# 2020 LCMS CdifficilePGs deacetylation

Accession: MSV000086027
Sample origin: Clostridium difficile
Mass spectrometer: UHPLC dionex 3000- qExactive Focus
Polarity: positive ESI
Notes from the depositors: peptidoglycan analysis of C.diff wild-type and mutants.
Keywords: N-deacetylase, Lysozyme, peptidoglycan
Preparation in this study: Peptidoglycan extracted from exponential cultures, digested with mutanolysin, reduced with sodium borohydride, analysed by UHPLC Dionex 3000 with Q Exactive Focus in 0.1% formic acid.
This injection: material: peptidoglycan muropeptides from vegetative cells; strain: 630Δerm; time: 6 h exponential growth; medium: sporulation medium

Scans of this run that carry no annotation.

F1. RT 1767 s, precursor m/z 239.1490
89.060:100 133.086:45 164.071:21 212.074:8 239.148:8 177.112:6 195.123:6 131.016:6 134.089:5 90.063:5 199.997:4 57.071:4 151.096:3 107.071:3 184.020:3 194.117:3 95.086:3 192.065:3 165.074:2 182.118:2 83.086:2 71.086:2

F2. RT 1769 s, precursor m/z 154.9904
113.964:100 56.966:35 72.938:26 131.974:25 115.964:23 97.992:20 90.948:12 110.072:12 128.071:5 133.975:5 116.002:5 74.932:4 114.966:3 110.060:3 114.055:3 74.938:2 70.066:2 82.066:2

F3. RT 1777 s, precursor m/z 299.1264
187.001:100 130.939:49 188.997:12 153.013:11 89.060:11 133.086:8 132.934:7 69.034:4 188.004:4 135.081:4 236.921:4 283.174:4 243.064:4 57.071:4 129.055:3 177.112:3 111.044:2

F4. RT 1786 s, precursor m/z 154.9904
113.964:100 56.966:38 131.974:27 72.938:27 97.992:23 115.964:23 110.072:12 90.948:12 128.071:5 133.975:5 116.002:5 74.932:5 74.938:4 114.055:4 127.086:3 114.966:3 128.107:2 137.080:2

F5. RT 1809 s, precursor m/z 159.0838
159.084:100 107.053:52 117.960:4 114.092:4 93.037:3 89.042:3 128.951:3 137.987:3 108.052:2 114.128:2 109.050:2 146.961:2 145.068:2 135.970:2 86.097:2 114.055:2 135.945:2 55.935:2 69.071:2 75.027:2 153.956:1 133.065:1

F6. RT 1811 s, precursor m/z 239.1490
89.060:100 133.086:55 164.071:22 212.074:10 239.147:8 90.064:7 177.113:6 195.123:6 131.016:5 151.096:5 134.089:4 184.019:4 199.997:4 200.129:4 176.937:3 174.992:3 57.071:3 192.066:3 107.071:3 182.118:3 194.118:2 83.086:2 88.076:2 109.101:2 95.086:2 120.081:2

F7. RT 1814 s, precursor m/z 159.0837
159.083:100 107.053:53 89.042:4 117.960:4 114.091:4 93.037:3 128.951:3 114.128:3 108.052:2 137.987:2 109.049:2 146.961:2 145.068:2 135.945:2 55.935:2 69.071:2 86.097:2 114.055:2 135.970:2 133.065:1 75.026:1 116.053:1 132.066:1 90.948:1

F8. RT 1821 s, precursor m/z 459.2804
89.060:100 133.086:51 134.089:28 90.063:20 185.843:5 220.264:5 91.064:4 83.088:4 178.116:4 340.267:4 87.044:4 73.021:3

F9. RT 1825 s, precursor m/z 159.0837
159.084:100 107.053:51 89.042:4 114.092:4 93.037:4 117.960:3 128.951:3 137.987:2 114.128:2 109.049:2 108.052:2 145.068:2 86.097:2 135.945:2 114.055:2 75.027:2 55.935:2 69.071:2 146.961:2 135.970:2 133.065:1 153.956:1 132.066:1 108.057:1 116.053:1

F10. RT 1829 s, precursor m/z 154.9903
113.964:100 56.966:39 72.938:27 131.974:24 97.992:24 115.964:24 90.948:12 110.072:11 128.071:5 116.002:5 133.975:5 74.932:4 114.055:3 114.967:3 70.066:2 128.107:2 82.066:2 110.060:2

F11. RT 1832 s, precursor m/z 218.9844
172.952:100 180.066:81 205.158:71 154.942:55 152.071:37 177.091:37 136.931:34 190.963:20 193.159:18 195.968:17 165.091:10 206.162:10 90.977:10 175.149:9 174.091:9 111.081:8 198.001:8 192.103:6 196.940:6 203.143:6 153.091:6 163.075:5 100.858:5 133.101:5 57.070:5 112.864:4 89.927:4 205.812:4

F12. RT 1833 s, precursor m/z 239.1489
89.060:100 133.086:47 164.071:19 212.074:10 239.149:8 134.089:4 194.118:4 90.064:3 184.020:3 177.112:3 83.086:3 199.997:3 195.123:3 139.075:3 200.201:3 151.097:3 131.017:3 174.990:2

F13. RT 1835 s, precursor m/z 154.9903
113.964:100 56.966:38 72.938:26 131.974:26 115.964:23 97.992:23 90.948:11 110.072:11 128.071:6 74.932:4 116.002:4 133.975:4 114.055:4 114.966:3 82.066:3 110.060:3 74.938:2 128.107:2 127.087:2

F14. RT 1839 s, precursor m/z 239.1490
89.060:100 133.086:53 164.071:17 212.074:7 239.149:7 195.123:4 151.097:4 134.089:4 90.064:4 184.019:3 131.017:3 177.114:3 236.873:2 199.997:2 57.071:2 107.071:2 229.734:2 194.119:2

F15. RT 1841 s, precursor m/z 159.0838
159.084:100 107.053:52 89.042:5 117.960:4 114.092:3 75.027:3 128.951:3 108.052:3 114.128:2 93.037:2 109.049:2 137.987:2 145.068:2 114.055:1 55.935:1 119.958:1 86.097:1 133.065:1 135.945:1 76.928:1

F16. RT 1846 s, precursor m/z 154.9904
113.964:100 56.966:38 131.974:25 97.992:25 72.938:24 115.964:23 110.072:10 90.948:9 116.002:5 133.975:5 128.071:4 74.932:4 114.055:3 114.966:2 74.938:2

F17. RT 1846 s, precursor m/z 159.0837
159.084:100 107.053:53 89.042:4 117.960:4 93.037:4 114.092:3 114.128:2 108.052:2 109.050:2 137.987:2 145.068:2 128.951:2 69.071:2 146.961:2 86.097:2 133.065:1 116.053:1 114.055:1 75.027:1 135.945:1 55.935:1 135.970:1 132.066:1 153.956:1

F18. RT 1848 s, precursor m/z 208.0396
84.960:100 125.986:83 143.997:46 162.091:25 134.096:13 102.971:12 180.102:8 190.086:6 162.007:4 182.082:4 126.990:4 163.095:3 186.965:3 184.970:3 164.108:3 145.000:2 164.071:2

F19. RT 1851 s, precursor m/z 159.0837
159.084:100 107.053:51 89.042:4 117.960:4 93.037:3 114.092:3 108.052:2 114.128:2 109.049:2 137.987:2 128.951:2 145.068:2 146.961:1 69.071:1 86.097:1 75.027:1 135.945:1 114.055:1 116.053:1 133.065:1 135.970:1 55.935:1

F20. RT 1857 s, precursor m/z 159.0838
159.084:100 107.053:52 89.042:4 93.037:4 117.960:3 114.092:3 108.052:3 109.049:2 137.987:2 114.128:2 128.951:2 145.068:2 75.027:2 146.961:1 86.097:1 69.071:1 55.935:1 135.970:1 133.065:1 135.945:1 116.053:1

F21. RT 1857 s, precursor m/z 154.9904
113.964:100 56.966:36 72.938:24 131.974:23 115.964:23 97.992:21 90.948:11 110.071:9 128.071:5 133.975:4 74.932:4 116.002:4 114.055:3 74.938:3

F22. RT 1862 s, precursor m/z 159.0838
159.084:100 107.053:53 93.037:4 89.042:3 117.960:3 114.092:3 108.052:3 109.049:2 114.128:2 137.987:2 145.068:2 75.027:2 128.951:2 86.097:2 69.071:1 135.946:1 135.971:1 146.961:1 116.053:1 55.935:1 114.055:1 133.065:1

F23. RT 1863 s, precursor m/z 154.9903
113.964:100 56.966:39 72.938:25 131.974:25 115.964:23 97.992:22 110.072:11 90.948:10 116.002:5 74.932:4 128.071:4 133.975:4 114.055:3 74.938:3 114.967:2 127.087:2

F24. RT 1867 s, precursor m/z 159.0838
159.084:100 107.053:53 89.042:4 93.037:3 117.960:3 114.092:3 108.052:2 114.128:2 145.068:2 109.050:2 137.987:2 128.951:2 75.027:1 69.070:1 135.945:1 86.097:1 146.961:1 116.053:1 133.065:1 135.970:1

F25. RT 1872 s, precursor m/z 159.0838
159.084:100 107.053:54 93.037:4 89.042:4 117.960:3 114.092:3 114.128:2 108.052:2 109.050:2 137.987:2 128.951:2 145.068:2 75.027:1 116.053:1 114.055:1 86.097:1 55.935:1 146.962:1 135.970:1 69.071:1 133.065:1 108.057:1 135.945:1

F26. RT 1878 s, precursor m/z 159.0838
159.084:100 107.053:53 89.042:4 93.037:3 117.960:3 114.092:3 108.052:2 109.049:2 145.068:2 114.128:2 137.987:2 128.951:2 86.097:1 69.071:1 75.027:1 55.935:1 135.945:1 116.053:1 114.055:1 146.961:1 108.057:1

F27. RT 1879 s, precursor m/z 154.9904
113.964:100 56.966:37 131.974:27 72.938:27 115.964:25 97.992:23 90.948:11 110.072:10 128.071:5 116.002:4 133.975:4 114.966:4 74.932:3 74.938:3 114.055:3 110.060:2

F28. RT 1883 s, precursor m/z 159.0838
159.084:100 107.053:52 89.042:3 93.037:3 117.960:3 114.092:3 108.052:3 109.049:2 137.987:2 114.128:2 145.068:2 128.951:2 75.027:2 116.053:1 86.097:1 114.055:1 55.935:1 146.961:1 69.071:1 135.970:1 133.065:1

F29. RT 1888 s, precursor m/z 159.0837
159.083:100 107.053:52 89.042:4 93.037:3 117.960:3 114.092:2 108.052:2 109.049:2 128.951:2 114.128:2 145.068:2 137.987:2 75.027:1 116.053:1 86.097:1 146.961:1 135.945:1 69.071:1 108.056:1 55.935:1 135.970:1

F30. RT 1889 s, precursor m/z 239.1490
89.060:100 133.086:51 164.071:23 212.074:9 239.147:8 177.112:6 90.063:5 195.123:5 184.019:5 134.089:4 151.096:4 131.016:4 199.996:4 194.118:4 174.992:3 57.071:3 107.070:3 176.938:3 192.066:3 200.129:3 88.076:3 95.086:3 81.070:3 182.118:3 165.074:3 200.201:2

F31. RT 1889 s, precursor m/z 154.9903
113.964:100 56.966:38 131.974:26 115.964:24 72.938:24 97.992:20 90.948:11 110.072:10 128.071:5 74.932:5 116.002:4 133.975:4 74.938:3 114.966:3 114.055:2 128.107:2 127.087:2

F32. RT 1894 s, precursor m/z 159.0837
159.083:100 107.053:54 89.042:4 93.037:3 117.960:3 114.091:3 109.049:2 108.052:2 137.987:2 145.068:2 128.951:2 114.128:2 75.027:1 116.053:1 69.071:1 86.097:1 135.945:1 146.961:1

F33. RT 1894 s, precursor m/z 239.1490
89.060:100 133.086:53 164.070:20 212.074:10 239.147:8 90.063:6 134.089:6 195.123:6 177.112:6 151.096:5 57.071:4 184.019:4 199.996:4 131.016:4 182.118:3 194.118:3 174.991:3 107.071:3 176.938:3 192.065:3 200.128:3 88.076:3 165.075:3 95.086:2 71.086:2 83.086:2 120.081:2 193.002:2

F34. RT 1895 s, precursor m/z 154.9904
113.964:100 56.966:41 131.974:27 72.938:26 97.992:25 115.964:24 90.948:11 110.072:11 116.002:5 74.932:5 133.975:4 128.071:4 114.966:3 74.938:3 127.087:2 128.107:2 82.065:2 114.055:2

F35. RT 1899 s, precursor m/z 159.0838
159.084:100 107.053:53 89.042:4 93.037:3 117.960:3 114.092:3 109.049:2 108.052:2 137.987:2 145.068:2 114.128:2 128.951:2 75.027:2 69.071:1 146.961:1 116.053:1 133.065:1 86.097:1 108.057:1 135.970:1

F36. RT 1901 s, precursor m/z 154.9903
113.964:100 56.966:37 72.938:26 131.974:26 115.964:25 97.992:23 90.948:12 110.072:11 128.071:5 116.002:4 133.975:4 114.055:3 74.932:3 114.966:3 74.938:3 82.066:2 132.977:2 128.107:2

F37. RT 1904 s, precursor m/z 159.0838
159.084:100 107.053:54 89.042:4 93.037:4 117.960:3 108.052:2 114.092:2 109.049:2 114.128:2 145.068:2 137.987:2 75.027:2 128.951:1 133.065:1 69.071:1 116.053:1 146.961:1 135.971:1

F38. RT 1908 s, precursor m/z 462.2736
147.047:100 191.073:26 145.068:22 189.094:11 148.048:10 95.017:4 235.099:4 77.006:3 165.057:3 363.083:2 92.862:2 121.031:2 70.032:2

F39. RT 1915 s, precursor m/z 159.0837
159.084:100 107.053:54 89.042:4 93.037:4 117.960:3 109.049:2 114.092:2 108.052:2 145.068:2 137.987:2 114.128:2 128.951:2 75.027:1 133.065:1 108.056:1 146.961:1 116.053:1 86.097:1 55.935:1

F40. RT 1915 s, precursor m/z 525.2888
525.288:100 213.323:1 296.323:1 344.339:1 104.286:1 67.335:1 76.371:1 57.847:1

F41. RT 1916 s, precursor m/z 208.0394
84.960:100 125.986:87 143.997:47 162.091:27 134.097:14 102.971:12 180.102:10 190.086:5 182.081:4 163.095:4 164.107:4 126.990:4 186.964:4 164.070:3 184.970:3 162.007:3

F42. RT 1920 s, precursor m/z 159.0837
159.084:100 107.053:54 89.042:4 93.037:4 108.052:3 117.960:3 109.049:2 114.092:2 114.128:2 145.068:2 137.987:1 133.065:1 75.027:1 116.053:1 128.951:1 86.097:1
